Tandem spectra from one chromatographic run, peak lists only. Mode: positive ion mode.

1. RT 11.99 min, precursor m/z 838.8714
mz, abundance
760.539, 8
703.235, 29
681.885, 7
636.199, 7
635.208, 21
613.465, 8
582.683, 7
575.665, 7
567.182, 40
559.501, 7
524.859, 7
501.602, 7
487.550, 7
462.541, 7
431.141, 22
409.494, 7
381.323, 8
363.117, 24
357.434, 11
352.025, 7
340.379, 8
329.378, 7
314.384, 7
299.368, 8
295.177, 8
295.092, 13
229.076, 8
227.070, 100
226.058, 7
218.239, 7
177.228, 8
175.208, 8
165.214, 8
159.044, 16
146.187, 9
107.145, 7

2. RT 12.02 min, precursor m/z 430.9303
mz, abundance
428.516, 4
363.168, 4
363.115, 10
313.357, 6
295.132, 5
295.094, 6
290.875, 7
288.294, 5
265.228, 6
228.070, 12
227.067, 100
225.904, 7
160.047, 5
159.045, 18
91.025, 6

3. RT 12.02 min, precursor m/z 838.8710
mz, abundance
837.005, 10
771.324, 9
771.249, 15
754.914, 9
703.236, 35
686.796, 9
685.834, 8
667.661, 8
635.207, 11
602.815, 9
569.182, 8
567.183, 28
499.161, 9
488.595, 8
474.519, 8
441.463, 8
438.411, 8
433.153, 8
431.133, 20
369.392, 9
363.119, 27
337.384, 8
309.272, 8
307.380, 8
287.338, 7
269.201, 8
253.011, 9
229.069, 8
228.072, 16
227.069, 100
213.192, 9
185.212, 8
179.150, 10
176.223, 9
159.043, 9
149.167, 8

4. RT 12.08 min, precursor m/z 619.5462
mz, abundance
617.828, 100
617.740, 32
616.889, 25
616.809, 26
582.777, 43
582.301, 27
581.781, 51
575.786, 26
523.662, 23
502.844, 37
492.823, 23
433.182, 30
421.045, 28
395.485, 28
367.453, 43
365.438, 73
343.407, 26
341.417, 86
331.899, 26
301.361, 26
267.297, 25
248.300, 25
221.234, 28
217.075, 23
209.219, 26
195.239, 23
179.163, 27
132.153, 29
95.131, 22

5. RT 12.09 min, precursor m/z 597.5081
mz, abundance
595.814, 93
595.045, 13
594.970, 13
594.820, 100
584.827, 11
574.894, 13
540.377, 11
495.830, 19
492.810, 12
435.298, 11
431.134, 31
365.120, 16
363.113, 55
343.301, 13
339.329, 14
334.840, 14
332.066, 11
330.939, 14
316.367, 11
315.358, 12
313.346, 13
295.092, 14
284.292, 11
277.313, 11
227.068, 42
183.221, 13
159.046, 17
95.133, 11

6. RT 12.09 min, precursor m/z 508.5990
mz, abundance
506.768, 100
505.781, 52
505.697, 67
503.318, 62
488.775, 83
479.825, 78
476.534, 65
470.033, 70
466.738, 62
465.860, 60
465.769, 60
439.395, 70
437.473, 75
416.300, 88
364.762, 73
327.126, 60
325.403, 77
283.330, 62
105.125, 85

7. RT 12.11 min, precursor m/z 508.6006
mz, abundance
506.817, 100
505.577, 27
504.112, 27
499.279, 28
496.866, 46
490.065, 36
487.134, 30
477.833, 29
475.082, 26
448.526, 31
446.374, 27
441.533, 26
441.190, 27
438.385, 31
437.497, 36
435.243, 38
428.314, 33
396.705, 34
378.760, 36
377.451, 26
377.324, 28
346.209, 32
317.316, 27
227.070, 66
223.049, 36
203.147, 35
161.891, 30

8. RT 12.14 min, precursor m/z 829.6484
mz, abundance
828.073, 22
828.024, 25
698.296, 17
691.976, 25
690.933, 16
657.814, 16
623.630, 16
598.674, 23
575.733, 18
574.713, 24
573.711, 100
571.250, 16
519.678, 17
504.661, 17
494.813, 19
489.473, 16
489.111, 23
461.459, 17
446.476, 18
430.469, 17
367.442, 21
363.103, 20
356.338, 16
353.076, 18
329.389, 16
317.359, 19
280.338, 17
279.326, 40
277.315, 26
270.283, 17
227.068, 44
221.224, 18
194.191, 16
159.046, 16
143.119, 16
108.012, 17

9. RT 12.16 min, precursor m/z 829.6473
mz, abundance
828.073, 18
828.017, 17
827.042, 11
825.813, 11
785.876, 11
784.085, 10
703.226, 12
691.956, 15
690.916, 11
688.102, 10
647.839, 11
575.716, 11
574.710, 56
573.711, 100
552.753, 9
551.709, 22
518.390, 12
513.578, 10
409.494, 11
407.434, 11
383.458, 10
363.114, 9
353.159, 10
322.017, 10
307.376, 10
287.314, 11
280.343, 21
279.334, 33
267.228, 10
263.266, 11
245.781, 11
229.192, 11
227.065, 41
159.048, 11
152.155, 10
135.110, 10

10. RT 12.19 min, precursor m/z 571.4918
mz, abundance
569.787, 100
569.651, 20
568.889, 14
568.759, 10
567.906, 12
534.274, 10
528.767, 10
526.764, 10
517.407, 11
433.152, 10
357.832, 11
343.057, 10
341.406, 11
315.393, 24
302.329, 10
295.097, 12
291.346, 26
233.014, 10
201.061, 10
162.898, 11
159.023, 11
151.184, 10
103.127, 11
102.889, 10

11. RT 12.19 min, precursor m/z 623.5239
mz, abundance
621.804, 60
621.710, 31
620.861, 13
620.829, 22
606.965, 13
603.879, 13
603.179, 13
592.689, 13
592.650, 14
582.788, 24
581.863, 13
581.769, 17
563.857, 13
557.803, 13
540.708, 13
520.853, 14
508.803, 15
495.996, 13
421.099, 19
367.409, 14
365.435, 100
343.405, 16
341.424, 19
316.362, 13
313.363, 15
301.369, 13
269.070, 17
238.234, 14
227.062, 13
217.195, 16
198.874, 13
178.218, 13
167.192, 15
160.193, 13
131.150, 15

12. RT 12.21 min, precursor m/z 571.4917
mz, abundance
569.786, 100
569.639, 28
568.670, 29
568.575, 28
532.798, 28
531.811, 39
531.618, 39
516.162, 27
489.002, 27
439.395, 33
394.926, 31
342.124, 39
315.393, 64
299.131, 41
293.689, 32
291.339, 51
261.299, 29
236.155, 34
230.275, 27
227.067, 37
205.261, 31
197.229, 29
195.235, 34
187.241, 28
159.048, 31
151.196, 30
123.146, 38

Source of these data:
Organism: Cyanobacteria
Instrument: maXis
Preparation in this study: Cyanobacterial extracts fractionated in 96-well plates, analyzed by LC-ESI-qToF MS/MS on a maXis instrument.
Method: LC-ESI-qToF MS/MS, maXis
Study: Cyanobacteria
